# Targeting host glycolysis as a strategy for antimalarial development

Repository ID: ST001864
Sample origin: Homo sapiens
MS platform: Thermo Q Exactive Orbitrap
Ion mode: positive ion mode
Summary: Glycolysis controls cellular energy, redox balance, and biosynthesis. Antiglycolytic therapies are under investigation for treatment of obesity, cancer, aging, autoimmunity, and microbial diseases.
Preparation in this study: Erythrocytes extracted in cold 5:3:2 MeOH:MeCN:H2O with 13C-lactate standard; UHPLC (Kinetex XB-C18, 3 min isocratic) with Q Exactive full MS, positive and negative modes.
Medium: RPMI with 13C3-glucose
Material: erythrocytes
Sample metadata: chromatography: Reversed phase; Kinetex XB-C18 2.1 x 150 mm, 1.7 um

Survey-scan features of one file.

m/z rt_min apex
150.063 1.98 7.1e4
153.055 2.00 8.8e4
155.070 2.00 8.4e4
89.508 2.02 1.4e5
217.003 2.02 1.0e5
104.043 2.02 6.7e4
344.091 2.03 7.2e4
317.115 2.04 1.4e5
135.970 2.04 6.0e4
110.105 2.04 5.8e4
101.097 2.04 5.6e4
126.972 2.05 1.2e5
79.000 2.05 9.1e4
146.118 2.05 8.8e4
111.092 2.05 8.6e4
223.989 2.05 7.3e4
241.102 2.05 7.1e4
227.201 2.05 6.8e4
195.138 2.05 6.5e4
109.077 2.05 6.3e4
167.082 2.05 6.3e4
156.066 2.05 6.0e4
243.922 2.06 6.6e4
161.060 2.06 5.6e4
146.982 2.08 9.6e4
120.024 2.08 9.1e4
256.082 2.08 7.9e4
129.979 2.08 7.1e4
152.952 2.08 5.7e4
141.984 2.09 2.7e5
322.107 2.09 1.3e5
179.048 2.09 1.2e5
142.967 2.09 8.9e4
150.014 2.09 6.4e4
146.044 2.09 6.1e4
112.018 2.10 2.5e5
117.960 2.10 2.0e5
158.986 2.10 9.7e4
519.138 2.10 8.2e4
253.991 2.10 7.9e4
156.991 2.11 1.9e5
110.021 2.11 1.5e5
154.086 2.11 6.8e4
140.951 2.12 1.8e5
111.985 2.12 1.0e5
314.085 2.12 8.9e4
275.889 2.12 8.6e4
114.966 2.12 7.4e4
201.123 2.12 6.0e4
217.957 2.13 1.1e5
225.912 2.13 8.2e4
392.288 2.13 6.3e4
140.962 2.16 1.6e5
79.041 2.16 1.4e5
155.975 2.16 1.1e5
129.054 2.16 8.4e4
195.994 2.16 8.0e4
79.043 2.16 7.1e4
175.108 2.16 6.9e4
223.989 2.16 6.8e4
178.058 2.16 6.4e4
145.955 2.17 1.8e5
145.930 2.17 1.1e5
274.972 2.17 8.5e4
142.991 2.17 8.3e4
117.070 2.17 7.8e4
125.964 2.17 7.4e4
158.003 2.17 7.0e4
86.033 2.17 6.9e4
238.071 2.17 6.7e4
100.073 2.17 6.3e4
116.967 2.18 2.0e5
161.012 2.18 8.3e4
89.941 2.19 1.6e5
169.159 2.19 7.2e4
303.058 2.19 7.1e4
164.079 2.19 6.7e4
102.971 2.20 2.9e5
140.996 2.20 2.4e5
163.965 2.20 2.4e5
258.887 2.20 2.1e5
117.935 2.20 1.6e5
236.939 2.20 1.5e5
184.961 2.20 1.3e5
122.020 2.20 1.0e5
114.957 2.20 9.9e4
161.961 2.20 7.7e4
87.526 2.20 7.7e4
159.065 2.20 7.4e4
175.119 2.20 7.3e4
186.993 2.20 6.0e4
246.977 2.21 1.3e5
127.514 2.21 8.4e4
181.988 2.21 6.9e4
303.884 2.23 1.4e5
233.113 2.23 9.9e4
111.092 2.23 7.2e4
135.970 2.23 6.6e4
251.201 2.24 8.9e4
171.101 2.24 8.5e4
